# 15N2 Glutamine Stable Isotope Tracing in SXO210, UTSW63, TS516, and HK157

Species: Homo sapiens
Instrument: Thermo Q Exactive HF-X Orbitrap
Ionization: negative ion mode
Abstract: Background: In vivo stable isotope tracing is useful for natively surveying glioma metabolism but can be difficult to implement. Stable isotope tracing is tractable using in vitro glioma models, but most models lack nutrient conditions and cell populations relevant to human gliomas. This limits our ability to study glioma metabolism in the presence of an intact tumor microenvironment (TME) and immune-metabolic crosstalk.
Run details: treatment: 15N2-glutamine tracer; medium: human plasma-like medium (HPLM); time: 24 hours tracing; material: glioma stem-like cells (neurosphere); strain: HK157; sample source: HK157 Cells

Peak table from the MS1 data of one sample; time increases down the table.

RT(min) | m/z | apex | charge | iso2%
8.46 | 115.920 | 5.7e4 | - | -
8.46 | 487.100 | 5.1e4 | - | -
8.46 | 451.040 | 3.5e4 | - | -
8.48 | 164.011 | 7.6e5 | - | -
8.48 | 274.104 | 1.5e5 | - | -
8.48 | 173.045 | 9.4e4 | - | -
8.48 | 164.513 | 6.6e4 | - | -
8.48 | 333.023 | 5.6e4 | - | -
8.48 | 344.958 | 4.9e4 | - | -
8.48 | 238.910 | 4.6e4 | - | -
8.48 | 195.042 | 4.0e4 | - | -
8.48 | 142.929 | 4.0e4 | - | -
8.48 | 80.012 | 3.6e4 | - | -
8.50 | 351.012 | 6.9e5 | 1 | -
8.50 | 366.986 | 3.3e5 | 1 | 8
8.50 | 291.083 | 3.1e5 | - | -
8.50 | 218.067 | 2.4e5 | - | -
8.50 | 188.056 | 2.3e5 | - | -
8.50 | 181.009 | 1.8e5 | - | -
8.50 | 173.957 | 1.6e5 | - | -
8.50 | 433.015 | 1.3e5 | - | -
8.50 | 406.902 | 1.2e5 | - | -
8.50 | 448.989 | 1.1e5 | - | -
8.50 | 209.934 | 8.5e4 | - | -
8.50 | 220.887 | 6.9e4 | - | -
8.50 | 229.083 | 6.3e4 | - | -
8.50 | 302.947 | 6.2e4 | - | -
8.50 | 316.879 | 5.0e4 | - | -
8.50 | 362.906 | 4.7e4 | - | -
8.50 | 140.986 | 4.6e4 | - | -
8.50 | 180.952 | 4.5e4 | - | -
8.50 | 488.981 | 3.9e4 | - | -
8.50 | 440.883 | 3.6e4 | - | -
8.50 | 187.097 | 3.6e4 | - | -
8.52 | 154.947 | 5.1e5 | - | -
8.52 | 116.972 | 2.3e5 | - | -
8.52 | 313.052 | 2.0e5 | - | -
8.52 | 232.979 | 1.8e5 | - | -
8.52 | 336.898 | 1.6e5 | 1 | -
8.52 | 340.924 | 1.4e5 | - | -
8.52 | 220.944 | 1.4e5 | - | -
8.52 | 134.046 | 1.2e5 | - | -
8.52 | 174.954 | 1.2e5 | - | -
8.52 | 246.981 | 1.2e5 | - | -
8.52 | 346.993 | 1.1e5 | - | -
8.52 | 204.970 | 1.0e5 | - | -
8.52 | 164.513 | 7.4e4 | - | -
8.52 | 302.890 | 5.7e4 | - | -
8.52 | 356.898 | 5.6e4 | - | -
8.52 | 418.901 | 5.6e4 | - | -
8.52 | 288.909 | 5.4e4 | - | -
8.52 | 344.005 | 5.4e4 | - | -
8.52 | 280.104 | 5.4e4 | - | -
8.52 | 335.902 | 4.8e4 | - | -
8.52 | 456.857 | 4.7e4 | - | -
8.52 | 380.905 | 4.6e4 | - | -
8.52 | 237.049 | 4.1e4 | - | -
8.54 | 140.011 | 5.4e5 | - | -
8.54 | 258.921 | 3.2e5 | - | -
8.54 | 232.924 | 2.7e5 | - | -
8.54 | 215.067 | 1.5e5 | - | -
8.54 | 262.955 | 1.4e5 | - | -
8.54 | 118.969 | 7.0e4 | - | -
8.54 | 276.931 | 7.0e4 | - | -
8.54 | 92.928 | 6.6e4 | - | -
8.54 | 204.913 | 6.4e4 | - | -
8.54 | 236.918 | 6.2e4 | - | -
8.54 | 308.098 | 5.1e4 | - | -
8.54 | 339.927 | 5.0e4 | - | -
8.54 | 286.916 | 4.5e4 | - | -
8.54 | 292.891 | 4.4e4 | - | -
8.54 | 155.947 | 3.9e4 | - | -
8.54 | 141.048 | 3.8e4 | - | -
8.54 | 119.947 | 3.5e4 | - | -
8.56 | 210.931 | 3.6e5 | - | -
8.56 | 169.029 | 1.4e5 | - | -
8.56 | 286.912 | 1.2e5 | - | -
8.56 | 254.961 | 6.5e4 | - | -
8.58 | 235.953 | 1.4e5 | - | -
8.58 | 313.931 | 4.2e4 | - | -
8.58 | 280.957 | 4.1e4 | - | -
8.58 | 174.992 | 3.7e4 | - | -
8.59 | 231.062 | 1.5e5 | - | -
8.59 | 179.014 | 1.2e5 | - | -
8.59 | 403.911 | 4.4e4 | - | -
8.59 | 514.013 | 4.1e4 | - | -
8.59 | 210.038 | 3.8e4 | - | -
8.61 | 179.056 | 6.1e5 | - | -
8.61 | 145.050 | 2.1e5 | - | -
8.61 | 144.066 | 1.9e5 | - | -
8.61 | 170.046 | 1.1e5 | - | -
8.61 | 309.170 | 4.7e4 | - | -
8.61 | 375.152 | 4.5e4 | - | -
8.61 | 237.091 | 4.1e4 | - | -
8.61 | 187.072 | 3.8e4 | - | -
8.61 | 408.002 | 3.5e4 | - | -
8.63 | 303.012 | 6.0e5 | 1 | -
8.63 | 281.030 | 3.4e5 | - | -
8.63 | 197.970 | 2.6e5 | - | -
8.63 | 318.986 | 2.5e5 | - | -
8.63 | 341.973 | 2.0e5 | - | -
8.63 | 258.038 | 2.0e5 | - | -
8.63 | 325.999 | 1.5e5 | - | -
8.63 | 163.061 | 1.1e5 | - | -
8.63 | 161.993 | 1.1e5 | - | -
8.63 | 217.083 | 1.1e5 | - | -
8.63 | 122.033 | 1.0e5 | - | -
8.63 | 466.013 | 9.5e4 | - | -
8.63 | 99.045 | 8.6e4 | - | -
8.63 | 385.015 | 7.9e4 | - | -
8.63 | 481.987 | 7.5e4 | - | -
8.63 | 470.049 | 7.0e4 | - | -
8.63 | 243.062 | 6.8e4 | - | -
8.63 | 199.967 | 6.7e4 | - | -
8.63 | 265.019 | 6.5e4 | - | -
8.63 | 423.977 | 6.5e4 | - | -
8.63 | 321.962 | 6.4e4 | - | -
8.63 | 400.990 | 6.4e4 | - | -
8.63 | 492.031 | 6.4e4 | - | -
8.63 | 260.088 | 6.4e4 | - | -
8.63 | 340.997 | 5.6e4 | - | -
8.63 | 444.953 | 5.6e4 | - | -
8.63 | 239.016 | 5.1e4 | - | -
8.63 | 378.924 | 3.7e4 | - | -
8.63 | 380.990 | 3.6e4 | - | -
8.63 | 444.032 | 3.5e4 | - | -
8.65 | 166.022 | 4.9e5 | - | -
8.65 | 217.989 | 4.3e5 | - | -
8.65 | 295.966 | 3.4e5 | - | -
8.65 | 275.125 | 2.4e5 | - | -
8.65 | 300.049 | 2.3e5 | - | -
8.65 | 165.058 | 9.2e4 | - | -
8.65 | 384.985 | 6.4e4 | - | -
8.65 | 259.970 | 6.3e4 | - | -
8.65 | 351.099 | 4.6e4 | - | -
8.65 | 261.996 | 4.3e4 | - | -
8.65 | 118.051 | 4.0e4 | - | -
8.65 | 317.929 | 3.9e4 | - | -
8.67 | 222.015 | 6.9e5 | - | -
8.67 | 121.031 | 1.6e5 | - | -
8.67 | 140.042 | 1.2e5 | - | -
8.67 | 319.991 | 1.1e5 | - | -
8.67 | 362.950 | 8.5e4 | - | -
8.67 | 243.996 | 8.4e4 | - | -
8.67 | 438.984 | 7.4e4 | - | -
8.67 | 213.944 | 6.7e4 | - | -
8.67 | 346.976 | 5.4e4 | - | -
8.67 | 439.950 | 4.3e4 | - | -
8.67 | 165.023 | 4.2e4 | - | -
8.67 | 223.994 | 3.6e4 | - | -
8.69 | 237.055 | 3.3e5 | - | -
8.69 | 360.010 | 2.4e5 | - | -
8.69 | 194.905 | 2.1e5 | - | -
8.69 | 253.050 | 2.1e5 | - | -
8.69 | 237.988 | 2.0e5 | - | -
8.69 | 341.999 | 1.7e5 | - | -
8.69 | 357.948 | 1.1e5 | - | -
8.69 | 382.100 | 1.0e5 | - | -
8.69 | 142.016 | 6.1e4 | - | -
8.69 | 300.005 | 4.1e4 | - | -
8.69 | 168.977 | 4.1e4 | - | -
8.71 | 126.017 | 3.1e5 | - | -
8.71 | 320.075 | 1.8e5 | - | -
8.71 | 182.020 | 8.1e4 | - | -
8.71 | 259.037 | 7.1e4 | - | -
8.71 | 179.099 | 7.0e4 | - | -
8.71 | 167.023 | 6.3e4 | - | -
8.71 | 179.068 | 6.3e4 | - | -
8.71 | 119.011 | 5.0e4 | - | -
8.71 | 140.986 | 4.8e4 | - | -
8.71 | 125.001 | 4.6e4 | - | -
8.71 | 177.040 | 4.3e4 | - | -
8.71 | 321.027 | 3.7e4 | - | -
8.73 | 183.016 | 5.6e5 | 1 | -
8.73 | 130.051 | 4.5e5 | - | -
8.73 | 282.033 | 4.4e5 | - | -
8.73 | 179.011 | 2.4e5 | - | -
8.73 | 221.012 | 2.4e5 | - | -
8.73 | 179.051 | 2.2e5 | - | -
8.73 | 128.010 | 1.8e5 | - | -
8.73 | 224.850 | 1.8e5 | - | -
8.73 | 113.024 | 1.6e5 | - | -
8.73 | 154.062 | 1.4e5 | - | -
8.73 | 242.051 | 1.3e5 | - | -
8.73 | 175.024 | 1.2e5 | - | -
8.73 | 205.052 | 1.1e5 | - | -
8.73 | 239.008 | 9.6e4 | - | -
8.73 | 274.104 | 9.1e4 | - | -
8.73 | 316.038 | 8.8e4 | - | -
8.73 | 284.029 | 8.0e4 | - | -
8.73 | 311.168 | 7.5e4 | - | -
8.73 | 233.078 | 5.5e4 | - | -
8.73 | 515.997 | 5.3e4 | - | -
8.73 | 201.038 | 5.1e4 | - | -
8.73 | 278.981 | 5.0e4 | - | -
8.73 | 167.979 | 4.9e4 | - | -
8.73 | 97.029 | 4.9e4 | - | -
8.73 | 173.056 | 4.9e4 | - | -
8.73 | 446.030 | 4.6e4 | - | -
8.73 | 398.130 | 4.3e4 | - | -
8.73 | 120.035 | 3.6e4 | - | -
8.75 | 366.109 | 4.2e5 | 1 | 68
8.75 | 261.059 | 4.2e5 | 1 | -
8.75 | 125.024 | 3.5e5 | - | -
8.75 | 359.119 | 2.6e5 | - | -
8.75 | 207.044 | 1.4e5 | - | -
8.75 | 122.022 | 9.0e4 | - | -
8.75 | 159.030 | 7.5e4 | - | -
8.75 | 365.032 | 6.8e4 | - | -
8.75 | 237.014 | 6.6e4 | - | -
8.75 | 478.042 | 6.5e4 | - | -
8.75 | 299.015 | 6.0e4 | - | -
8.75 | 500.024 | 5.0e4 | - | -
8.75 | 265.083 | 4.9e4 | - | -
8.75 | 225.061 | 4.6e4 | - | -
8.75 | 105.019 | 4.3e4 | - | -
8.75 | 343.062 | 4.3e4 | - | -
8.75 | 94.993 | 3.6e4 | - | -
8.77 | 174.083 | 7.4e5 | 1 | -
8.77 | 164.010 | 2.7e5 | - | -
8.77 | 99.009 | 1.9e5 | - | -
8.77 | 134.047 | 1.7e5 | - | -
8.77 | 71.014 | 1.3e5 | - | -
8.77 | 517.087 | 1.2e5 | - | -
8.77 | 171.006 | 1.1e5 | - | -
8.77 | 277.033 | 8.6e4 | - | -
8.77 | 182.021 | 7.7e4 | - | -
8.77 | 223.020 | 7.2e4 | - | -
8.77 | 411.000 | 5.4e4 | - | -
8.77 | 110.940 | 4.8e4 | - | -
8.77 | 214.981 | 4.2e4 | - | -
8.77 | 471.079 | 4.2e4 | - | -
8.77 | 146.987 | 4.1e4 | - | -
8.79 | 395.026 | 8.7e4 | - | -
8.79 | 337.023 | 8.0e4 | - | -
8.79 | 158.989 | 7.0e4 | - | -
8.79 | 397.044 | 7.0e4 | - | -
8.79 | 72.009 | 6.2e4 | - | -
8.79 | 161.048 | 5.1e4 | - | -
8.79 | 300.891 | 4.9e4 | - | -
8.79 | 78.761 | 4.7e4 | - | -
8.79 | 157.006 | 4.4e4 | - | -
8.79 | 374.997 | 3.9e4 | - | -
8.79 | 185.014 | 3.8e4 | - | -
8.81 | 278.025 | 2.2e5 | - | -
8.81 | 266.088 | 1.1e5 | - | -
8.81 | 385.112 | 9.6e4 | - | -
8.81 | 127.015 | 8.5e4 | - | -
8.81 | 119.037 | 7.2e4 | - | -
8.81 | 119.059 | 6.7e4 | - | -
8.81 | 119.031 | 6.7e4 | - | -
8.81 | 117.055 | 5.8e4 | - | -
8.81 | 74.033 | 5.0e4 | - | -
8.81 | 155.037 | 3.7e4 | - | -
8.83 | 196.022 | 4.9e5 | - | -
8.83 | 156.030 | 4.3e5 | - | -
8.83 | 112.040 | 4.1e5 | - | -
8.83 | 115.003 | 3.9e5 | - | -
8.83 | 371.070 | 2.8e5 | - | -
8.83 | 175.037 | 2.5e5 | - | -
8.83 | 293.999 | 2.3e5 | - | -
8.83 | 211.996 | 1.7e5 | - | -
8.83 | 201.025 | 1.2e5 | - | -
8.83 | 256.044 | 1.1e5 | - | -
8.83 | 175.086 | 8.9e4 | - | -
8.83 | 512.071 | 8.8e4 | - | -
8.83 | 309.974 | 6.4e4 | - | -
8.83 | 85.004 | 6.3e4 | - | -
8.83 | 185.118 | 5.4e4 | - | -
8.83 | 410.985 | 4.6e4 | - | -
8.83 | 88.056 | 4.2e4 | - | -
8.83 | 145.999 | 4.1e4 | - | -
8.85 | 131.035 | 1.4e5 | - | -
8.85 | 314.937 | 1.2e5 | - | -
8.85 | 331.955 | 8.4e4 | - | -
8.85 | 407.058 | 7.9e4 | - | -
8.85 | 428.047 | 7.9e4 | - | -
8.85 | 275.989 | 7.5e4 | - | -
8.85 | 138.019 | 5.7e4 | - | -
8.85 | 586.015 | 5.4e4 | - | -
8.85 | 241.217 | 4.5e4 | - | -
8.87 | 261.109 | 5.5e5 | 1 | -
8.87 | 224.852 | 1.3e5 | - | -
8.87 | 168.985 | 1.2e5 | - | -
8.87 | 315.147 | 1.2e5 | - | -
8.87 | 271.051 | 1.0e5 | - | -
8.87 | 412.073 | 9.9e4 | - | -
8.87 | 315.981 | 9.3e4 | - | -
8.87 | 384.834 | 8.6e4 | - | -
8.87 | 168.993 | 8.3e4 | - | -
8.87 | 283.091 | 7.7e4 | - | -
8.87 | 526.077 | 6.9e4 | - | -
8.87 | 373.029 | 6.3e4 | - | -
8.87 | 418.090 | 5.7e4 | - | -
8.87 | 481.002 | 5.3e4 | - | -
8.87 | 77.629 | 4.2e4 | - | -
8.87 | 411.990 | 3.5e4 | - | -
8.88 | 323.028 | 4.2e5 | 1 | -
8.88 | 192.018 | 4.0e5 | - | -
8.88 | 174.046 | 3.4e5 | - | -
8.88 | 421.064 | 2.8e5 | - | -
8.88 | 243.098 | 2.1e5 | - | -
8.88 | 443.046 | 1.8e5 | - | -
8.88 | 311.976 | 1.7e5 | - | -
8.88 | 329.987 | 1.6e5 | - | -
8.88 | 323.008 | 1.5e5 | - | -
8.88 | 168.949 | 1.5e5 | - | -
8.88 | 120.981 | 1.4e5 | - | -
8.88 | 327.951 | 9.8e4 | - | -
8.88 | 198.918 | 9.6e4 | - | -
8.88 | 363.002 | 7.9e4 | - | -
8.88 | 338.982 | 7.9e4 | - | -
8.88 | 174.059 | 6.3e4 | - | -
8.88 | 502.984 | 4.9e4 | - | -
8.88 | 245.038 | 3.7e4 | - | -
8.90 | 247.984 | 3.2e5 | - | -
8.90 | 288.006 | 1.7e5 | - | -
8.90 | 325.033 | 1.5e5 | - | -
8.90 | 314.013 | 1.4e5 | - | -
8.90 | 351.969 | 1.3e5 | - | -
8.90 | 459.020 | 8.4e4 | - | -
8.90 | 367.943 | 7.0e4 | - | -
8.90 | 130.053 | 6.4e4 | - | -
8.90 | 199.170 | 6.2e4 | - | -
8.90 | 432.095 | 5.4e4 | - | -
8.90 | 198.958 | 5.2e4 | - | -
8.90 | 333.959 | 4.7e4 | - | -
8.90 | 345.961 | 4.6e4 | - | -
8.90 | 289.995 | 4.6e4 | - | -
8.92 | 259.016 | 3.3e5 | - | -
8.92 | 613.140 | 2.2e5 | 1 | -
8.92 | 102.064 | 1.0e5 | - | -
8.92 | 134.028 | 9.8e4 | - | -
8.92 | 222.057 | 8.4e4 | - | -
8.92 | 112.051 | 8.0e4 | - | -
8.92 | 251.032 | 7.4e4 | - | -
8.92 | 403.011 | 7.1e4 | - | -
8.92 | 483.008 | 6.3e4 | - | -
8.92 | 341.019 | 5.7e4 | - | -
8.92 | 394.948 | 5.7e4 | - | -
8.92 | 323.037 | 5.4e4 | - | -
8.92 | 335.995 | 5.3e4 | - | -
8.92 | 514.015 | 5.1e4 | - | -
8.92 | 391.979 | 4.9e4 | - | -
8.92 | 379.135 | 4.2e4 | - | -
8.92 | 343.972 | 4.0e4 | - | -
8.92 | 101.042 | 3.8e4 | - | -
8.94 | 322.044 | 1.0e5 | - | -
8.94 | 378.974 | 9.8e4 | - | -
8.94 | 283.034 | 7.1e4 | - | -
8.94 | 173.056 | 5.0e4 | - | -
8.96 | 356.992 | 5.2e5 | 1 | -
8.96 | 374.978 | 1.9e5 | - | -
8.96 | 467.034 | 1.3e5 | - | -
8.96 | 644.030 | 1.2e5 | - | -
8.96 | 228.957 | 1.0e5 | - | -
8.96 | 382.550 | 8.8e4 | - | -
8.96 | 233.077 | 8.2e4 | - | -
8.96 | 221.120 | 7.4e4 | - | -
8.96 | 391.058 | 6.2e4 | - | -
8.96 | 190.035 | 5.6e4 | - | -
8.96 | 272.089 | 5.4e4 | - | -
8.96 | 299.965 | 4.9e4 | - | -
8.98 | 302.533 | 4.6e5 | 2 | -
8.98 | 246.968 | 4.1e5 | - | -
8.98 | 203.067 | 3.1e5 | - | -
8.98 | 628.056 | 2.6e5 | 1 | -
8.98 | 376.975 | 1.1e5 | - | -
8.98 | 390.952 | 9.7e4 | - | -
8.98 | 208.065 | 9.5e4 | - | -
8.98 | 666.012 | 6.4e4 | - | -
8.98 | 351.997 | 6.3e4 | - | -
8.98 | 392.949 | 6.0e4 | - | -
8.98 | 650.038 | 5.2e4 | - | -
8.98 | 218.011 | 3.8e4 | - | -
8.98 | 159.030 | 3.8e4 | - | -
8.98 | 380.905 | 3.5e4 | - | -
9.00 | 324.945 | 3.7e5 | - | -
9.00 | 174.947 | 1.1e5 | - | -
9.00 | 384.959 | 8.7e4 | - | -
9.00 | 139.007 | 8.5e4 | - | -
9.00 | 325.045 | 4.9e4 | - | -
9.00 | 149.994 | 4.1e4 | - | -
9.02 | 250.994 | 5.8e4 | - | -
9.02 | 402.922 | 4.6e4 | - | -
9.02 | 148.015 | 3.7e4 | - | -
9.02 | 115.015 | 3.7e4 | - | -
9.04 | 369.982 | 3.3e5 | 1 | -
9.04 | 168.993 | 9.2e4 | - | -
9.04 | 193.035 | 8.4e4 | - | -
9.04 | 384.986 | 6.9e4 | - | -
9.04 | 425.949 | 6.4e4 | - | -
9.04 | 170.997 | 6.2e4 | - | -
9.04 | 451.986 | 5.1e4 | - | -
9.04 | 368.984 | 4.1e4 | - | -
9.04 | 217.046 | 4.1e4 | - | -
9.04 | 409.975 | 3.6e4 | - | -
9.06 | 347.003 | 1.9e5 | - | -
9.06 | 385.956 | 1.3e5 | - | -
9.06 | 319.114 | 8.9e4 | - | -
